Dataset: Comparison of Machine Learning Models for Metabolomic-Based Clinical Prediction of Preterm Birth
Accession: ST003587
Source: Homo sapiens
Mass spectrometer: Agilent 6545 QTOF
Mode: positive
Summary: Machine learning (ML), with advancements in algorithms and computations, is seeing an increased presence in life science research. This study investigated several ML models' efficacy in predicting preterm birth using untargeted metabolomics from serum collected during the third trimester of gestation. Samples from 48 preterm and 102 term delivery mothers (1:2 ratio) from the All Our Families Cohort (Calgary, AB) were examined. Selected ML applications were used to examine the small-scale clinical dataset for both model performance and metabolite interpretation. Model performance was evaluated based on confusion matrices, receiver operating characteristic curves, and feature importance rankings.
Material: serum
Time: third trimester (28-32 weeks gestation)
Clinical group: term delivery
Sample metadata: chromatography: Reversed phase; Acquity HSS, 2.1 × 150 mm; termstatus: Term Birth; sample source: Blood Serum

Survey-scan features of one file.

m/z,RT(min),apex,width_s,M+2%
959.555,4.54,1.8e3,22,-
289.156,4.54,1.5e3,6,-
561.810,4.54,1.4e3,14,-
857.487,4.54,1.1e3,10,-
731.408,4.54,9.6e2,17,-
166.086,4.54,7.6e2,6,-
566.329,4.55,5.6e3,11,-
986.572,4.55,1.7e3,16,-
495.240,4.55,1.2e3,3,-
560.805,4.55,8.6e2,12,-
123.044,4.55,1.0e3,4,-
608.841,4.56,1.3e3,12,-
531.324,4.56,1.1e3,12,-
597.849,4.56,7.6e2,11,-
985.570,4.56,3.1e3,14,-
248.125,4.56,2.6e3,3,-
170.117,4.56,1.7e3,3,-
253.141,4.56,1.1e3,6,-
142.123,4.56,9.7e2,3,-
269.099,4.57,1.5e3,4,-
280.094,4.57,1.3e3,3,-
218.175,4.57,2.5e3,3,-
294.691,4.57,1.9e3,4,-
213.073,4.57,1.3e3,7,-
313.664,4.57,1.3e3,5,-
180.102,4.57,1.3e3,4,-
588.373,4.58,5.7e3,4,-
224.127,4.58,9.8e2,3,-
960.556,4.58,9.3e2,24,-
129.091,4.58,7.9e2,5,-
549.808,4.58,7.9e2,13,-
421.202,4.58,7.3e2,4,-
617.846,4.59,1.2e3,11,-
358.208,4.59,2.4e3,4,-
513.268,4.59,7.9e2,5,-
257.135,4.60,5.2e3,3,-
586.357,4.60,1.5e3,12,-
196.096,4.60,1.2e3,8,-
283.161,4.60,9.5e2,3,-
616.341,4.60,9.5e2,21,-
